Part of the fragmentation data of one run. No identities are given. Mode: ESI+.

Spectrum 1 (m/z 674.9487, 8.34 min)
309.287 100
310.291 21
133.089 14
671.454 9
575.520 9
89.063 7
177.118 7
672.455 6
265.261 4
243.128 4
135.122 4
311.296 4
349.190 3
95.090 3
175.103 3
199.141 2
393.221 2
331.181 2
287.164 2
576.524 2
121.106 2
305.166 2
221.148 2
109.105 2
137.067 2
123.123 2
111.048 2
131.073 1

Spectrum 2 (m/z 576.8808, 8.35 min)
307.272 100
308.273 23
133.090 15
95.088 12
89.062 11
109.105 9
309.286 9
263.245 8
99.047 7
177.118 7
123.119 5
87.048 5
111.047 5
81.073 4
161.138 4
93.073 4
155.076 4
163.152 4
137.134 4
147.118 4
144.080 3
349.201 3
351.302 3
479.263 3
67.058 3
175.153 3
393.219 3
107.089 3

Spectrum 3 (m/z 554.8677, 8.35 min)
307.271 100
308.275 28
133.089 17
95.089 13
263.244 11
109.104 9
89.063 8
309.284 8
155.074 7
123.121 7
81.074 6
99.048 6
151.152 6
245.232 5
137.138 5
135.121 5
149.135 4
479.262 4
177.117 4
121.105 4
521.268 4
477.248 4
393.222 4
391.205 3
161.138 3
111.047 3
287.156 3
305.164 3

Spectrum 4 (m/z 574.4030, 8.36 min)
307.271 100
308.274 26
133.089 17
89.064 10
81.074 10
123.120 9
121.105 9
95.088 9
263.243 8
309.288 8
109.105 6
177.118 5
99.048 5
289.264 5
245.231 4
349.195 4
155.076 4
107.088 4
135.120 4
149.136 4
111.046 4
305.167 4
437.250 4
161.137 3
129.057 3
431.240 3
479.255 3
565.295 3

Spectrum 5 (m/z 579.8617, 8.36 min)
579.859 100
307.271 75
308.276 24
309.288 16
95.089 11
133.089 11
161.137 6
151.154 5
177.116 5
89.064 5
81.072 5
263.244 4
289.263 4
437.245 4
576.856 4
349.194 4
521.275 4
109.102 3
99.048 3
135.122 3
149.131 3
121.104 2
87.044 2
137.135 2

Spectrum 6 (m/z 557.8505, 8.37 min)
557.847 100
307.272 45
308.276 12
95.089 7
133.090 7
109.106 5
263.245 4
309.287 4
554.887 4
435.235 4
81.073 3
555.389 3
107.089 3
349.194 3
99.047 3
121.105 3
89.063 3
347.177 3
554.383 3
479.256 2
123.121 2
245.233 2
137.138 2
161.134 2
149.139 2
437.248 2
175.153 2
135.120 2

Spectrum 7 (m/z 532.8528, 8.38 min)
307.271 100
95.088 16
308.275 16
89.064 14
109.105 12
81.073 11
123.120 10
133.089 10
263.244 10
99.047 10
309.287 7
245.232 6
177.116 6
121.104 6
151.154 6
111.046 5
375.211 5
435.227 5
477.242 5
137.136 5
87.047 5
349.190 4
305.163 4
161.137 4
107.089 4
67.060 4
331.181 4
147.120 4

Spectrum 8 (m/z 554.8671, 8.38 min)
307.271 100
308.276 27
133.091 23
89.063 12
263.247 11
95.087 11
109.103 10
123.120 9
99.047 7
81.072 7
111.050 6
309.284 6
137.135 6
155.074 5
349.198 5
121.107 5
177.117 5
437.249 5
245.234 4
151.152 4
166.094 4
161.137 4
391.202 4
129.058 4
144.080 3

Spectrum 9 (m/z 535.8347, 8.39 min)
535.833 100
307.271 44
308.275 13
95.089 11
133.090 9
109.107 7
263.243 7
89.062 6
99.048 5
245.232 5
123.119 4
137.136 4
309.277 4
81.073 4
303.150 3
477.242 3
119.091 3
521.269 3
163.153 3
497.282 2
87.048 2
93.070 2
135.121 2
435.223 2

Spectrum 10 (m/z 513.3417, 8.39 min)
307.271 100
308.274 24
95.088 21
109.105 17
81.074 15
89.063 14
368.365 12
263.244 12
510.309 11
245.231 9
309.286 9
510.811 8
133.093 8
99.048 7
121.104 7
123.119 7
151.150 6
147.119 6
155.074 6
107.089 6
111.049 5
93.072 5
161.138 5
131.078 4
175.147 4
149.138 4

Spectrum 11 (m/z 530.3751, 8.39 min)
307.271 100
308.277 22
109.104 14
263.244 13
177.119 11
81.073 10
133.090 9
95.089 8
123.118 8
245.233 8
89.061 7
119.089 7
521.269 6
87.046 6
309.280 6
127.083 5
99.047 5
137.130 5
261.137 5
121.103 5
107.089 5
310.290 5
175.156 5
96.094 5
393.223 4

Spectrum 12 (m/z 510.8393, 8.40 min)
307.273 100
95.089 32
308.274 24
133.092 19
263.242 16
81.075 16
109.103 15
89.063 15
368.361 14
147.120 12
121.106 11
245.231 11
119.085 10
137.101 10
123.117 10
135.120 9
149.137 9
177.114 8
87.047 8
105.073 8
161.137 8
137.135 7
110.105 7
151.152 7
309.281 7
155.076 7
303.150 7

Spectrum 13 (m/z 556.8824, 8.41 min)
307.271 100
554.385 29
308.275 23
133.090 20
554.886 20
89.063 15
177.116 11
81.073 10
95.089 10
109.104 8
121.105 7
263.239 7
144.080 7
245.229 5
309.284 5
123.120 4
525.308 4
166.095 4
119.089 4
437.245 4
137.135 4
175.152 4
393.218 4
310.292 3
289.261 3

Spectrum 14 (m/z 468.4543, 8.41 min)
368.363 100
468.454 58
311.303 54
369.365 26
328.329 15
312.307 12
102.095 8
307.270 5
123.120 4
85.068 3
466.281 3
81.073 3
95.089 3
329.331 3
133.093 3
93.074 2
308.275 2
155.077 2
311.238 2
124.124 2
412.384 2
370.370 2
109.106 2
394.381 1

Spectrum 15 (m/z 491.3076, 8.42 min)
491.302 100
307.273 53
308.279 21
95.088 14
363.185 12
89.063 11
488.297 10
309.286 9
133.090 8
489.298 8
81.071 7
109.104 6
233.076 6
488.800 6

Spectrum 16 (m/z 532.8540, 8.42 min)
307.271 100
308.275 19
133.090 18
89.063 12
95.089 11
177.118 11
263.243 9
81.072 7
109.105 7
161.136 6
309.283 6
393.221 6
245.234 5
107.087 5
481.271 5
123.120 5
525.302 5
437.246 4
121.105 4
119.088 4
93.073 4
147.122 4
289.261 4
137.134 4
175.154 4
87.047 4
264.247 3
135.120 3

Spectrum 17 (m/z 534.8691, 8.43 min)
307.271 100
308.275 22
133.090 18
89.063 17
95.088 17
81.073 12
177.118 11
109.103 10
123.121 9
437.252 7
263.242 6
309.287 6
107.089 6
161.138 6
135.123 6
245.230 5
121.104 5
137.136 5
147.119 5
525.299 5
119.087 4
151.154 4
393.216 4
144.082 4
149.140 4
93.073 3
349.197 3
481.271 3

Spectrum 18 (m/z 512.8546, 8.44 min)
307.270 100
308.275 23
95.088 23
109.104 18
133.090 17
81.073 10
147.122 9
89.064 9
263.243 9
177.119 8
121.106 8
93.073 7
123.121 7
137.137 7
163.152 6
149.136 6
437.250 6
481.271 5
161.138 5
309.287 5
135.120 5
131.074 4
83.090 4
189.167 4
119.090 3
245.232 3
144.081 3
111.084 3

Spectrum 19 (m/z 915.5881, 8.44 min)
915.588 100
307.271 12
308.274 8
309.285 7
133.090 4
177.116 2
199.139 2
911.637 1
311.303 1
89.063 1
310.285 1
912.634 1
349.187 1
351.300 1
333.292 1
894.615 1
131.073 1
290.262 1
895.621 1

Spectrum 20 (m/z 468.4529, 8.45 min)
368.361 100
468.453 57
311.304 52
369.367 25
307.271 19
328.327 17
312.307 13
95.090 10
123.117 9
329.336 8
109.106 7
99.048 6
133.088 5
308.281 4
466.282 4
466.559 4
102.095 4
81.073 4

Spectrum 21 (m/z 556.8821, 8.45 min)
554.382 100
307.273 93
554.888 58
133.090 31
308.276 25
95.088 22
309.284 22
263.242 20
89.063 20
283.271 13
554.835 13
81.070 11
109.103 11
99.048 10

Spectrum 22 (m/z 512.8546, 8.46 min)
307.269 100
308.273 29
133.090 23
95.088 21
81.073 21
177.117 18
109.105 15
123.122 12
263.244 11
93.073 10
89.062 10
393.224 10
135.119 10
121.104 8
144.082 8
245.234 8
137.138 8
309.284 8
107.090 7
175.151 6
151.151 6
91.058 6
119.088 6
165.094 5
163.153 5
67.056 5
97.103 5

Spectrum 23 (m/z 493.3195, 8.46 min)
493.317 100
307.270 35
95.088 12
308.276 9
89.062 9
133.088 8
490.816 7
81.073 6
109.102 6
491.311 5
123.121 5
437.252 4
263.242 4
93.074 3
137.136 3
349.195 3
283.184 3
149.139 3
363.180 3
111.082 3
251.055 3
121.105 3
221.143 3
161.139 2

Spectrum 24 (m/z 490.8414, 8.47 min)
307.270 100
95.089 35
308.276 26
133.090 20
263.242 20
89.063 16
137.139 15
109.106 12
135.119 12
121.106 11
177.122 10
81.074 9
245.229 9
218.101 9
437.246 8
123.120 8
161.137 8
309.285 8
105.071 8

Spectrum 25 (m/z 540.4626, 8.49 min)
133.089 100
327.211 63
89.062 43
283.271 35
177.117 33
537.842 11
328.213 10
239.157 10
134.094 9
309.288 9
537.345 7
221.143 7
283.183 7
307.274 5
284.277 5
199.140 4
538.343 4

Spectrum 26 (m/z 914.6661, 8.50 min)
307.271 100
914.666 21
308.275 20
133.090 17
177.117 9
351.299 7
89.062 6
309.281 5
289.259 5
333.288 5
897.640 4
311.305 3
439.355 3
395.330 2
352.303 2
263.246 2
131.074 2
290.264 2
109.105 2
221.145 2
134.094 2
898.652 2
87.048 1
95.088 1
305.257 1
175.102 1
199.139 1
334.290 1

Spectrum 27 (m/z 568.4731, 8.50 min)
368.362 100
568.472 32
369.365 27
311.303 26
123.120 12
312.306 6
283.270 6
394.379 5
102.094 5
309.285 4
328.331 3
370.370 2
133.089 2
395.382 2
450.436 1
81.073 1
128.110 1
89.062 1
124.123 1
284.276 1
327.210 1
307.275 1
284.188 1

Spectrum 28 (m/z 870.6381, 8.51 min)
307.271 100
308.274 23
133.090 19
870.638 15
177.117 10
289.260 6
309.281 6
351.300 6
89.062 6
333.287 6
853.609 5
311.303 4
854.617 2
221.141 2
95.088 2
395.325 2
81.073 2
352.300 2
131.074 2
305.256 2
439.355 2
151.152 2
109.105 1
335.305 1
271.249 1
121.103 1
334.293 1
123.121 1

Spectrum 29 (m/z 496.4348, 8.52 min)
133.089 100
283.186 58
89.062 40
177.118 36
493.310 18
283.273 15
239.153 14
493.819 12
284.183 12

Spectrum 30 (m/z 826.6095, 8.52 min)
307.271 100
308.274 22
133.089 15
826.611 14
177.117 6
351.298 6
89.063 6
289.260 5
309.281 4
333.288 4
809.583 4
810.588 3
395.326 2
439.353 2
109.105 2
95.089 2
221.144 2
352.301 2
311.302 2
134.093 2
823.519 2
175.101 1
823.014 1
131.074 1
483.382 1
151.152 1
137.136 1
290.265 1

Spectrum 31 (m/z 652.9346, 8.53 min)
283.270 100
651.419 45
309.287 24
284.276 23
133.091 16
311.299 14
650.746 13
89.063 11
651.077 10
307.269 9
199.138 7
177.121 6
155.075 6
569.331 5
99.048 5
649.447 4
109.104 3

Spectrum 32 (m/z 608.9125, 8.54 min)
283.273 100
284.276 20
133.091 6
89.064 4
177.119 3
285.278 2
309.286 2
99.048 2
87.048 2
239.245 2
479.261 2
111.049 1
155.074 1
311.304 1
435.232 1
283.206 1
607.391 1
109.106 1
523.296 1
481.283 1
525.299 1
437.247 1

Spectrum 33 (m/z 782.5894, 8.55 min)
307.274 100
308.278 21
133.091 13
782.590 10
177.117 6
309.287 6
289.262 5
778.995 5
765.563 5
351.301 5
89.063 4
779.497 3
184.079 3
395.329 2
333.290 2
311.306 2
95.089 2
766.567 2
352.304 2
439.355 2
151.152 2
290.266 2
310.287 1
779.998 1
199.141 1
221.145 1
191.185 1
175.102 1

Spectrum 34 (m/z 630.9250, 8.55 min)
283.273 100
284.276 25
309.291 24
133.091 22
311.306 18
89.064 13
177.114 8
99.048 6
312.303 5
437.248 3
155.071 3
310.285 3
111.048 3
435.240 3
239.249 3
221.147 3
569.334 2
613.355 2
144.077 2

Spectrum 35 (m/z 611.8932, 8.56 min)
283.273 100
611.892 81
284.278 20
309.290 14
311.305 9
133.090 6
89.064 5
285.280 4
310.295 4
479.262 3
435.237 3
523.289 3
99.047 3
608.887 3
331.181 2
239.246 2
121.105 2
284.246 2
368.361 2
177.122 2
393.225 2
507.289 2
287.157 2
123.121 2
243.134 2
347.183 1
349.190 1
481.287 1

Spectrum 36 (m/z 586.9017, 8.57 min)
283.274 100
284.277 22
133.091 7
89.064 5
309.291 3
311.306 3
155.076 2
177.119 2
99.048 2
109.105 2
479.266 2
305.174 1
111.050 1
87.050 1
285.279 1
435.235 1
523.296 1
481.276 1
95.091 1
239.245 1

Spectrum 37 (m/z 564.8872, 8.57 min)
283.274 100
284.278 20
133.091 5
89.064 3
99.049 2
285.282 2
435.235 2
391.213 2
95.090 1
111.048 1
419.245 1
239.248 1
305.167 1
309.289 1
393.227 1
347.181 1

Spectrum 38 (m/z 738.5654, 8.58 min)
307.275 100
734.973 33
735.475 24
308.279 20
309.291 17
133.091 14
735.976 10
89.065 7
738.565 7
310.295 5
289.266 5
351.305 5
177.119 4
311.307 4
95.090 3
721.535 3
734.473 3
736.480 3
109.106 2
333.294 2
199.140 2
307.213 2
439.358 2
712.454 1
308.231 1
134.094 1
712.949 1
722.540 1

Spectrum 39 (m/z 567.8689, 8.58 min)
283.274 100
567.867 84
284.278 21
309.290 5
133.091 4
89.063 4
435.234 3
285.283 3
391.210 2
368.368 2
109.107 2
99.049 2
523.291 2
349.197 2
95.090 2
311.306 2
305.167 1
479.266 1
437.257 1
463.274 1
347.185 1
331.191 1

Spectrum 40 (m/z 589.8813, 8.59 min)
283.274 100
589.880 37
309.291 34
284.278 21
133.090 9
89.063 9
177.117 5
311.304 5
285.281 3
310.296 3
435.238 3
333.205 2
481.282 2
347.183 2
437.254 2
129.060 1
479.271 1
99.050 1

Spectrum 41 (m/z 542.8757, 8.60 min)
283.276 100
284.279 19
133.090 4
89.065 3
99.048 2
435.239 2
285.284 2
177.120 2
239.247 2
391.215 2
111.049 1
479.268 1
347.185 1
109.105 1
419.244 1
129.061 1
305.173 1
155.077 1
375.216 1
523.296 1
349.200 1

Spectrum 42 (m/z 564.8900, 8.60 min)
283.276 100
284.279 20
309.292 15
133.093 8
89.065 4
310.297 3
177.120 3
285.284 2
391.210 2
144.085 2
131.076 2
283.188 2
305.174 2
99.050 2
166.098 1
109.107 1
87.050 1
134.094 1
155.078 1
175.105 1
281.261 1
284.231 1
124.085 1
375.213 1
139.122 1
117.097 1
521.283 1
435.242 1

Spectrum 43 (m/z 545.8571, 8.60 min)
283.276 100
545.856 74
284.279 19
309.292 7
391.208 3
285.281 3
89.064 3
479.273 2
95.093 2
133.092 2
99.048 2
310.293 2
435.240 2
305.170 1
523.305 1
349.201 1
239.249 1
129.062 1
347.180 1

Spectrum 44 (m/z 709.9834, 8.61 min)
309.293 100
310.297 24
133.092 7
177.120 6
89.064 5
199.142 5
353.319 3
311.306 3
87.049 3
309.240 3
349.203 2
283.275 2
393.223 2
481.279 2
602.396 2
155.076 2
437.260 2
261.146 2
569.346 2
305.171 2
166.096 2
310.258 2
221.149 2
287.161 2
134.097 2
135.120 2
111.052 2
131.077 2

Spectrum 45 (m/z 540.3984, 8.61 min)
283.276 100
284.279 17
89.065 8
309.294 7
133.093 5
177.120 5
310.293 3
435.241 3
285.283 3
311.305 3
155.076 2
99.051 2
479.268 2
283.186 2
303.154 2
261.140 1
349.202 1
240.246 1
391.212 1
536.842 1
129.056 1
347.179 1
537.348 1
111.121 1
83.053 1

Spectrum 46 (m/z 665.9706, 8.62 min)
309.300 100
310.304 21
133.095 10
89.066 5
177.125 3
311.307 3
155.081 2
99.051 2
479.282 2
87.051 2
111.051 2
265.268 1
393.235 1
523.307 1
144.088 1
166.103 1
435.249 1
481.294 1
525.326 1
437.266 1
611.369 1
188.116 1
95.093 1
221.152 1

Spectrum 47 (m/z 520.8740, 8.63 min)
283.283 100
284.285 20
133.096 6
309.302 6
95.093 3
435.251 3
99.051 3
89.067 3
285.291 3
109.110 2
391.224 2
310.308 2
177.121 2
239.254 2
87.051 2
305.183 2
111.053 2
165.100 2
155.086 1
347.196 1
129.065 1
375.226 1
503.284 1
88.085 1

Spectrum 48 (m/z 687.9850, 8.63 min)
309.300 100
310.303 24
133.095 9
89.066 6
99.052 3
199.145 3
311.313 3
265.271 3
177.125 2
144.087 2
87.051 2
309.231 2
111.052 2
188.116 2
525.323 2
575.542 2
437.263 2
481.292 2
155.079 2
353.330 2
567.333 2
523.306 1
349.205 1
393.235 1
307.281 1
247.259 1
166.105 1
479.277 1

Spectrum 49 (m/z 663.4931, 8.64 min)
309.299 100
310.304 19
133.095 7
177.124 4
89.066 4
265.270 3
311.307 3
437.264 2
155.082 2
99.051 2
567.335 2
111.052 2
349.203 2
481.294 2
479.278 2
121.109 2
144.088 2
523.309 1
525.325 1
353.331 1
305.178 1
435.250 1
393.237 1
129.064 1
135.126 1
87.050 1
335.321 1
391.217 1

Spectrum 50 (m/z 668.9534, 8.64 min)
309.300 100
668.950 83
310.304 24
133.095 6
89.066 5
311.306 3
523.308 3
177.123 3
437.266 3
265.269 2
393.233 2
99.052 2
479.281 2
144.087 2
349.212 2
199.146 2
481.293 2
575.541 2
121.108 1
611.362 1
567.338 1
657.500 1
391.219 1
95.092 1
435.251 1
419.253 1

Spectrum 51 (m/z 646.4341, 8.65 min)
646.433 100
309.300 78
310.303 18
133.095 4
311.308 3
89.067 3
523.309 2
435.249 2
393.234 2
437.266 2
479.275 2
643.426 2
265.271 2
99.050 1
349.205 1
111.051 1
177.124 1
567.342 1
121.111 1
135.126 1
391.220 1
643.928 1
463.281 1
95.092 1
481.291 1
83.092 1
87.050 1

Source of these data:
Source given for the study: food metagenome
Instrument: maXis
Sample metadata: extract: ethanol-water (9:1); setting: liquid; food category: beverage_nonalcoholic; material: beverage; method: C18 reverse phase UHPLC, ESI positive, Bruker maXis impact HD
Dataset: GFOP - Food - Beverage - Data set 1
Accession: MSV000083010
